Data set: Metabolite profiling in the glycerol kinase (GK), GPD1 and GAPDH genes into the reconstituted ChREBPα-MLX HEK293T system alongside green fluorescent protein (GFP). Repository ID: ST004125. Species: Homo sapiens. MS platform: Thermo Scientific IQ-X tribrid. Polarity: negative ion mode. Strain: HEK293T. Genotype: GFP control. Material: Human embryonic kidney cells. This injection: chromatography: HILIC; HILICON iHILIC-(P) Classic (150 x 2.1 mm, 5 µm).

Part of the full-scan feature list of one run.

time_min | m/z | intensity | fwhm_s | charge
1.48 | 255.233 | 2.1e5 | 4 | 1
1.48 | 190.087 | 2.1e5 | 6 | -
1.48 | 249.113 | 2.1e5 | 4 | -
1.48 | 257.939 | 1.6e5 | 4 | -
1.48 | 299.186 | 1.6e5 | 6 | -
1.48 | 229.181 | 1.6e5 | 6 | -
1.48 | 255.160 | 1.5e5 | 4 | -
1.48 | 160.949 | 1.5e5 | 4 | -
1.48 | 285.134 | 1.5e5 | 13 | -
1.48 | 209.155 | 1.5e5 | 4 | -
1.48 | 115.004 | 1.4e5 | 4 | -
1.48 | 283.155 | 1.4e5 | 6 | -
1.48 | 299.150 | 1.4e5 | 24 | -
1.48 | 297.134 | 1.3e5 | 7 | -
1.48 | 243.160 | 1.3e5 | 4 | -
1.48 | 165.019 | 1.2e5 | 4 | -
1.48 | 182.931 | 1.2e5 | 4 | -
1.48 | 281.139 | 1.2e5 | 6 | -
1.48 | 269.176 | 1.2e5 | 4 | -
1.48 | 283.119 | 1.2e5 | 19 | -
1.48 | 191.071 | 1.1e5 | 4 | -
1.48 | 313.166 | 1.1e5 | 12 | -
1.48 | 165.055 | 1.1e5 | 4 | -
1.48 | 223.097 | 1.1e5 | 4 | -
1.48 | 75.009 | 1.0e5 | 4 | -
1.48 | 297.170 | 9.8e4 | 4 | -
1.48 | 267.124 | 9.6e4 | 7 | -
1.48 | 313.129 | 9.1e4 | 16 | -
1.48 | 299.114 | 9.1e4 | 24 | -
1.48 | 247.082 | 8.9e4 | 4 | -
1.48 | 72.970 | 8.9e4 | 4 | -
1.48 | 283.264 | 8.8e4 | 4 | -
1.48 | 225.149 | 8.6e4 | 4 | -
1.48 | 197.155 | 8.5e4 | 4 | -
1.48 | 309.171 | 8.0e4 | 4 | -
1.48 | 327.145 | 7.3e4 | 15 | -
1.48 | 311.150 | 6.8e4 | 10 | -
1.48 | 166.957 | 6.5e4 | 4 | -
1.48 | 257.176 | 6.1e4 | 7 | -
1.48 | 78.959 | 6.0e4 | 12 | -
1.48 | 144.975 | 6.0e4 | 4 | -
1.48 | 325.166 | 5.9e4 | 6 | -
1.48 | 267.087 | 5.8e4 | 12 | -
1.48 | 117.929 | 5.8e4 | 4 | -
1.48 | 118.958 | 5.7e4 | 4 | -
1.48 | 341.160 | 5.6e4 | 19 | -
1.48 | 327.181 | 5.5e4 | 25 | -
1.48 | 259.936 | 5.3e4 | 4 | -
1.48 | 146.046 | 4.8e4 | 6 | -
1.48 | 295.119 | 4.6e4 | 12 | -
1.48 | 122.025 | 4.5e4 | 4 | -
1.48 | 327.217 | 4.4e4 | 4 | -
1.48 | 311.114 | 4.4e4 | 13 | -
1.48 | 267.160 | 4.1e4 | 15 | -
1.48 | 341.197 | 4.0e4 | 9 | -
1.48 | 325.129 | 3.8e4 | 13 | -
1.48 | 116.035 | 3.7e4 | 6 | -
1.48 | 71.014 | 3.5e4 | 6 | -
1.48 | 385.187 | 3.5e4 | 15 | -
1.48 | 343.176 | 3.5e4 | 30 | -
1.48 | 323.150 | 3.3e4 | 7 | -
1.48 | 353.160 | 3.2e4 | 18 | -
1.48 | 339.145 | 2.9e4 | 21 | -
1.48 | 339.181 | 2.6e4 | 19 | -
1.48 | 369.191 | 2.3e4 | 6 | -
1.51 | 227.129 | 1.7e5 | 12 | -
1.51 | 199.134 | 1.4e5 | 7 | -
1.51 | 178.027 | 1.2e5 | 7 | -
1.51 | 211.134 | 1.1e5 | 6 | -
1.51 | 167.108 | 1.1e5 | 12 | -
1.51 | 271.191 | 7.3e4 | 6 | -
1.51 | 285.171 | 5.8e4 | 12 | -
1.51 | 281.103 | 5.1e4 | 13 | -
1.51 | 343.212 | 3.6e4 | 13 | -
1.53 | 239.129 | 1.2e5 | 9 | -
1.53 | 211.061 | 8.7e4 | 12 | -
1.53 | 169.123 | 6.9e4 | 9 | -
1.53 | 277.129 | 3.8e4 | 13 | -
1.53 | 195.033 | 3.3e4 | 6 | -
1.53 | 409.236 | 2.5e4 | 6 | -
1.55 | 201.113 | 1.9e5 | 12 | -
1.55 | 169.014 | 1.6e5 | 6 | -
1.55 | 746.512 | 1.0e5 | 7 | 1
1.55 | 269.139 | 1.0e5 | 13 | -
1.55 | 264.627 | 8.9e4 | 6 | -
1.55 | 287.223 | 8.2e4 | 7 | -
1.55 | 287.150 | 7.1e4 | 25 | -
1.55 | 239.059 | 6.3e4 | 10 | -
1.55 | 125.024 | 6.1e4 | 7 | -
1.55 | 197.118 | 5.9e4 | 10 | -
1.55 | 277.165 | 5.4e4 | 6 | -
1.55 | 790.538 | 4.9e4 | 6 | -
1.55 | 149.108 | 4.4e4 | 6 | -
1.55 | 195.066 | 4.3e4 | 13 | -
1.55 | 249.134 | 4.1e4 | 7 | -
1.55 | 395.257 | 3.8e4 | 6 | -
1.55 | 774.542 | 3.4e4 | 7 | -
1.55 | 225.090 | 2.7e4 | 7 | -
1.58 | 182.046 | 1.9e5 | 7 | -
1.58 | 748.528 | 1.4e5 | 9 | 1
1.58 | 722.513 | 1.4e5 | 9 | 1
1.58 | 764.523 | 1.2e5 | 9 | 1
1.58 | 229.072 | 1.2e5 | 10 | -
1.58 | 197.045 | 1.2e5 | 6 | -
1.58 | 218.049 | 1.1e5 | 9 | -
1.58 | 178.087 | 7.0e4 | 6 | -
1.58 | 738.507 | 6.4e4 | 6 | -
1.58 | 750.543 | 6.1e4 | 6 | 1
1.58 | 174.059 | 5.8e4 | 9 | -
1.58 | 762.507 | 4.6e4 | 6 | -
1.58 | 181.123 | 4.3e4 | 7 | -
1.58 | 212.075 | 3.9e4 | 12 | -
1.58 | 299.223 | 3.7e4 | 9 | -
1.58 | 99.081 | 3.2e4 | 10 | -
1.58 | 720.497 | 2.5e4 | 6 | -
1.58 | 168.103 | 2.2e4 | 6 | -
1.58 | 151.113 | 1.8e4 | 12 | -
1.60 | 255.087 | 2.0e5 | 22 | 1
1.60 | 742.539 | 1.9e5 | 7 | 1
1.60 | 205.108 | 1.8e5 | 7 | -
1.60 | 714.507 | 1.5e5 | 6 | 1
1.60 | 716.522 | 1.1e5 | 6 | -
1.60 | 301.129 | 1.1e5 | 16 | -
1.60 | 766.538 | 8.6e4 | 7 | 1
1.60 | 186.077 | 8.4e4 | 9 | -
1.60 | 142.087 | 7.0e4 | 9 | -
1.60 | 165.041 | 6.2e4 | 7 | -
1.60 | 583.256 | 4.6e4 | 7 | -
1.60 | 285.098 | 4.6e4 | 25 | -
1.60 | 740.522 | 4.6e4 | 6 | -
1.60 | 91.022 | 4.2e4 | 12 | -
1.60 | 237.077 | 3.2e4 | 16 | -
1.60 | 355.176 | 2.8e4 | 19 | -
1.60 | 165.092 | 2.7e4 | 21 | -
1.60 | 217.144 | 2.5e4 | 12 | -
1.60 | 319.140 | 1.8e4 | 9 | -
1.63 | 239.092 | 2.1e5 | 15 | 1
1.63 | 243.087 | 1.8e5 | 28 | -
1.63 | 167.071 | 1.8e5 | 21 | -
1.63 | 261.134 | 1.7e5 | 15 | 1
1.63 | 233.103 | 1.7e5 | 9 | -
1.63 | 163.076 | 1.5e5 | 7 | -
1.63 | 275.114 | 1.5e5 | 19 | 1
1.63 | 155.108 | 1.4e5 | 10 | -
1.63 | 201.149 | 1.4e5 | 7 | -
1.63 | 91.030 | 1.3e5 | 25 | -
1.63 | 269.103 | 1.3e5 | 15 | 1
1.63 | 287.114 | 1.2e5 | 19 | -
1.63 | 359.171 | 1.2e5 | 7 | -
1.63 | 297.171 | 1.1e5 | 6 | -
1.63 | 136.892 | 1.1e5 | 13 | -
1.63 | 621.303 | 1.1e5 | 6 | -
1.63 | 315.145 | 1.0e5 | 27 | -
1.63 | 225.077 | 1.0e5 | 16 | -
1.63 | 137.097 | 8.8e4 | 10 | -
1.63 | 241.072 | 8.6e4 | 10 | -
1.63 | 331.176 | 8.3e4 | 10 | -
1.63 | 271.155 | 8.2e4 | 15 | -
1.63 | 181.087 | 8.1e4 | 10 | -
1.63 | 261.098 | 7.7e4 | 16 | -
1.63 | 317.160 | 7.7e4 | 24 | -
1.63 | 203.129 | 7.1e4 | 15 | -
1.63 | 496.268 | 7.0e4 | 6 | -
1.63 | 195.102 | 7.0e4 | 18 | -
1.63 | 203.056 | 6.8e4 | 7 | -
1.63 | 303.145 | 6.7e4 | 19 | -
1.63 | 281.248 | 6.3e4 | 7 | -
1.63 | 345.155 | 6.3e4 | 10 | -
1.63 | 289.165 | 6.1e4 | 9 | -
1.63 | 205.160 | 5.7e4 | 10 | -
1.63 | 155.035 | 5.5e4 | 10 | -
1.63 | 142.100 | 5.5e4 | 10 | -
1.63 | 297.098 | 5.2e4 | 13 | -
1.63 | 347.171 | 5.2e4 | 10 | -
1.63 | 267.054 | 4.4e4 | 6 | -
1.63 | 135.895 | 4.2e4 | 13 | -
1.63 | 209.082 | 4.1e4 | 22 | -
1.63 | 235.170 | 4.1e4 | 10 | -
1.63 | 263.113 | 3.9e4 | 12 | -
1.63 | 333.155 | 3.9e4 | 9 | -
1.63 | 431.228 | 3.8e4 | 6 | -
1.63 | 343.140 | 3.7e4 | 24 | -
1.63 | 357.155 | 3.6e4 | 13 | -
1.63 | 329.124 | 3.5e4 | 13 | -
1.63 | 238.108 | 3.4e4 | 27 | -
1.63 | 301.202 | 3.3e4 | 21 | -
1.63 | 140.072 | 3.2e4 | 24 | -
1.63 | 340.224 | 3.1e4 | 6 | -
1.63 | 355.140 | 3.1e4 | 7 | -
1.63 | 373.187 | 3.1e4 | 18 | -
1.63 | 315.108 | 3.1e4 | 16 | -
1.63 | 216.124 | 3.0e4 | 6 | -
1.63 | 223.028 | 2.9e4 | 13 | -
1.63 | 341.124 | 2.8e4 | 10 | -
1.63 | 121.041 | 2.6e4 | 30 | -
1.63 | 124.040 | 2.3e4 | 63 | -
1.63 | 110.025 | 2.0e4 | 73 | -
1.63 | 251.129 | 1.9e4 | 18 | -
1.65 | 571.288 | 2.1e5 | 7 | 1
1.65 | 153.092 | 1.6e5 | 9 | -
1.65 | 183.066 | 1.6e5 | 18 | -
1.65 | 137.024 | 1.5e5 | 6 | -
1.65 | 219.124 | 1.2e5 | 9 | -
1.65 | 285.207 | 1.2e5 | 9 | -
1.65 | 374.245 | 1.1e5 | 6 | -
1.65 | 448.307 | 4.9e4 | 6 | -
1.68 | 197.082 | 1.6e5 | 16 | 1
1.68 | 171.012 | 1.5e5 | 6 | -
1.68 | 663.291 | 1.4e5 | 9 | 1
1.68 | 123.045 | 1.3e5 | 9 | -
1.68 | 204.033 | 8.9e4 | 6 | -
1.68 | 302.107 | 8.8e4 | 7 | -
1.68 | 259.082 | 7.2e4 | 21 | -
1.68 | 160.044 | 6.8e4 | 6 | -
1.68 | 229.156 | 5.8e4 | 6 | -
1.68 | 569.273 | 5.4e4 | 6 | -
1.68 | 139.007 | 4.5e4 | 6 | -
1.68 | 154.087 | 3.6e4 | 30 | -
1.68 | 233.139 | 3.6e4 | 10 | -
1.68 | 245.067 | 2.8e4 | 16 | -
1.68 | 177.056 | 1.9e4 | 9 | -
1.68 | 154.051 | 1.7e4 | 7 | -
1.68 | 181.051 | 1.5e4 | 12 | -
1.70 | 125.097 | 8.4e4 | 13 | -
1.70 | 103.004 | 7.7e4 | 7 | -
1.70 | 164.035 | 6.8e4 | 6 | -
1.70 | 228.160 | 6.5e4 | 4 | -
1.70 | 149.061 | 6.4e4 | 12 | -
1.70 | 167.035 | 5.9e4 | 9 | -
1.70 | 235.119 | 5.8e4 | 9 | -
1.70 | 804.576 | 5.5e4 | 10 | 1
1.70 | 844.569 | 5.4e4 | 6 | 1
1.70 | 271.191 | 4.2e4 | 12 | -
1.70 | 286.177 | 4.0e4 | 6 | -
1.70 | 170.082 | 3.5e4 | 7 | -
1.70 | 235.145 | 3.1e4 | 7 | -
1.70 | 330.135 | 2.6e4 | 9 | -
1.70 | 369.192 | 1.7e4 | 7 | -
1.73 | 190.054 | 2.2e5 | 6 | 1
1.73 | 225.113 | 1.1e5 | 21 | -
1.73 | 206.049 | 7.4e4 | 7 | -
1.73 | 699.496 | 5.5e4 | 9 | 1
1.73 | 806.591 | 5.4e4 | 10 | 1
1.73 | 671.466 | 4.8e4 | 9 | 1
1.73 | 806.554 | 4.1e4 | 7 | -
1.73 | 326.208 | 3.8e4 | 6 | -
1.73 | 776.545 | 3.3e4 | 7 | 1
1.73 | 245.176 | 2.9e4 | 18 | -
1.73 | 209.045 | 2.5e4 | 6 | -
1.73 | 697.480 | 2.4e4 | 6 | -
1.73 | 758.570 | 2.3e4 | 6 | -
1.73 | 299.161 | 1.4e4 | 9 | -
1.75 | 766.523 | 1.4e5 | 9 | 1
1.75 | 174.023 | 1.4e5 | 9 | -
1.75 | 764.508 | 1.2e5 | 7 | 1
1.75 | 224.090 | 1.1e5 | 6 | -
1.75 | 158.119 | 9.9e4 | 7 | -
1.75 | 130.087 | 7.9e4 | 21 | -
1.75 | 790.523 | 7.5e4 | 6 | 1
1.75 | 253.108 | 6.8e4 | 24 | -
1.75 | 778.560 | 6.5e4 | 9 | 1
1.75 | 141.056 | 6.4e4 | 15 | -
1.75 | 317.125 | 6.1e4 | 18 | -
1.75 | 165.041 | 6.1e4 | 7 | -
1.75 | 191.092 | 5.5e4 | 12 | -
1.75 | 147.045 | 5.5e4 | 6 | -
1.75 | 206.082 | 5.1e4 | 13 | -
1.75 | 773.544 | 4.2e4 | 7 | -
1.75 | 801.575 | 3.9e4 | 10 | -
1.75 | 154.014 | 3.4e4 | 6 | -
1.75 | 673.480 | 3.1e4 | 9 | -
1.75 | 645.449 | 2.9e4 | 7 | -
1.75 | 730.539 | 2.5e4 | 6 | -
1.75 | 293.176 | 2.0e4 | 18 | -
1.75 | 122.025 | 1.4e4 | 75 | -
1.78 | 187.061 | 1.5e5 | 12 | 1
1.78 | 217.072 | 1.3e5 | 18 | -
1.78 | 291.145 | 1.2e5 | 9 | -
1.78 | 87.045 | 1.0e5 | 10 | -
1.78 | 141.092 | 7.8e4 | 18 | -
1.78 | 738.492 | 6.5e4 | 9 | 1
1.78 | 158.054 | 6.4e4 | 6 | -
1.78 | 153.056 | 6.0e4 | 19 | -
1.78 | 83.050 | 5.3e4 | 9 | -
1.78 | 159.030 | 3.4e4 | 9 | -
1.78 | 287.186 | 3.2e4 | 13 | -
1.78 | 188.939 | 3.0e4 | 10 | -
1.78 | 635.260 | 3.0e4 | 7 | -
1.78 | 162.960 | 2.0e4 | 9 | -
1.78 | 417.213 | 1.7e4 | 6 | -
1.80 | 211.028 | 2.0e5 | 6 | -
1.80 | 99.045 | 1.7e5 | 18 | -
1.80 | 172.098 | 1.2e5 | 7 | -
1.80 | 185.045 | 1.0e5 | 13 | -
1.80 | 249.124 | 6.6e4 | 6 | -
1.80 | 123.082 | 6.0e4 | 22 | -
1.80 | 123.902 | 5.5e4 | 24 | -
1.80 | 257.120 | 4.7e4 | 13 | -
1.80 | 314.172 | 4.6e4 | 6 | -
1.80 | 137.061 | 4.4e4 | 19 | -
1.80 | 151.076 | 3.4e4 | 28 | -
1.80 | 177.077 | 2.9e4 | 7 | -
1.80 | 144.012 | 2.7e4 | 6 | -
1.80 | 103.040 | 2.6e4 | 30 | -
1.80 | 121.066 | 2.6e4 | 28 | -
1.80 | 132.868 | 2.4e4 | 28 | -
1.80 | 512.272 | 2.2e4 | 7 | -
1.80 | 303.218 | 1.8e4 | 6 | -
1.80 | 81.035 | 1.5e4 | 12 | -
1.80 | 373.223 | 1.4e4 | 7 | -
1.82 | 243.124 | 2.1e5 | 10 | 1
1.82 | 259.155 | 1.9e5 | 10 | 1
1.82 | 176.021 | 1.6e5 | 6 | 1
1.82 | 161.082 | 1.1e5 | 9 | -
1.82 | 237.124 | 1.0e5 | 73 | -
1.82 | 329.160 | 9.9e4 | 9 | -
1.82 | 265.148 | 9.7e4 | 18 | -
1.82 | 464.314 | 8.5e4 | 6 | -
1.82 | 129.019 | 7.7e4 | 7 | -
1.82 | 375.031 | 7.0e4 | 6 | -
1.82 | 214.145 | 7.0e4 | 4 | -
1.82 | 315.181 | 6.3e4 | 19 | 1
1.82 | 161.045 | 5.9e4 | 13 | -
1.82 | 301.166 | 5.5e4 | 24 | -
1.82 | 114.936 | 5.3e4 | 16 | -
1.82 | 391.005 | 4.7e4 | 4 | -
1.82 | 232.091 | 4.3e4 | 7 | -
1.82 | 95.050 | 3.7e4 | 16 | -
1.82 | 184.098 | 3.6e4 | 7 | -
1.82 | 205.072 | 3.4e4 | 25 | -
1.82 | 235.082 | 3.1e4 | 6 | -
1.82 | 130.931 | 3.1e4 | 18 | -
1.82 | 317.197 | 2.9e4 | 7 | -
1.82 | 330.149 | 2.8e4 | 6 | -
1.82 | 125.900 | 2.7e4 | 16 | -
1.82 | 116.934 | 2.7e4 | 18 | -
1.82 | 189.040 | 2.2e4 | 12 | -
1.82 | 303.181 | 2.2e4 | 13 | -
1.82 | 272.150 | 1.7e4 | 13 | -
1.82 | 132.929 | 1.4e4 | 15 | -
1.85 | 178.027 | 2.0e5 | 6 | -
1.85 | 462.299 | 9.5e4 | 6 | -
1.85 | 415.067 | 8.4e4 | 6 | -
1.85 | 160.044 | 5.4e4 | 7 | -
1.85 | 257.176 | 5.0e4 | 9 | -
1.85 | 524.278 | 4.9e4 | 6 | -
1.85 | 128.084 | 3.3e4 | 7 | -
1.85 | 200.093 | 2.2e4 | 10 | -
1.85 | 293.161 | 1.7e4 | 9 | -
1.85 | 141.019 | 1.5e4 | 16 | -
1.87 | 83.991 | 2.1e5 | 7 | -
1.87 | 480.309 | 1.7e5 | 7 | 1
1.87 | 152.986 | 1.1e5 | 6 | -
1.87 | 250.072 | 7.8e4 | 9 | -
1.87 | 761.545 | 7.5e4 | 7 | 1
1.87 | 219.124 | 7.4e4 | 7 | -
1.87 | 137.028 | 7.1e4 | 6 | -
1.87 | 158.046 | 6.7e4 | 10 | -
1.87 | 241.125 | 6.3e4 | 7 | -
1.87 | 616.471 | 5.2e4 | 7 | -
1.87 | 183.033 | 2.9e4 | 10 | -
1.87 | 88.012 | 1.6e4 | 10 | -
1.90 | 500.278 | 1.2e5 | 7 | 1
1.90 | 275.104 | 9.6e4 | 7 | -
1.90 | 184.061 | 9.5e4 | 7 | -
1.90 | 300.156 | 7.6e4 | 6 | -
1.90 | 103.004 | 7.0e4 | 7 | -
1.90 | 114.020 | 5.5e4 | 10 | -
1.90 | 150.056 | 4.4e4 | 7 | -
1.90 | 735.529 | 4.4e4 | 6 | 1
1.90 | 293.150 | 1.9e4 | 7 | -
1.90 | 265.119 | 1.4e4 | 7 | -
1.92 | 113.061 | 2.0e5 | 16 | -
1.92 | 74.025 | 1.4e5 | 10 | -
1.92 | 113.024 | 1.2e5 | 7 | -
1.92 | 149.028 | 8.4e4 | 6 | -
1.92 | 417.178 | 7.7e4 | 6 | -
1.92 | 145.087 | 7.7e4 | 6 | -
1.92 | 140.035 | 7.6e4 | 7 | -
1.92 | 124.991 | 6.9e4 | 6 | -
1.92 | 151.040 | 5.2e4 | 10 | -
1.92 | 193.087 | 5.0e4 | 7 | -
1.92 | 169.992 | 4.3e4 | 4 | -
1.92 | 285.115 | 4.0e4 | 6 | -
1.92 | 476.278 | 3.8e4 | 6 | -
1.92 | 158.028 | 3.8e4 | 15 | -
1.92 | 109.066 | 2.8e4 | 31 | -
1.92 | 261.171 | 2.7e4 | 19 | -
1.92 | 109.029 | 2.3e4 | 24 | -
1.92 | 107.050 | 2.0e4 | 19 | -
1.92 | 83.014 | 1.8e4 | 34 | -
1.92 | 244.091 | 1.8e4 | 25 | -
1.92 | 97.041 | 1.5e4 | 48 | -
1.92 | 84.009 | 1.5e4 | 44 | -
1.92 | 160.007 | 1.4e4 | 9 | -
1.95 | 128.018 | 2.1e5 | 6 | -
1.95 | 273.134 | 2.1e5 | 32 | -
1.95 | 243.104 | 2.0e5 | 6 | -
1.95 | 187.061 | 1.9e5 | 12 | -
1.95 | 98.061 | 1.4e5 | 6 | -
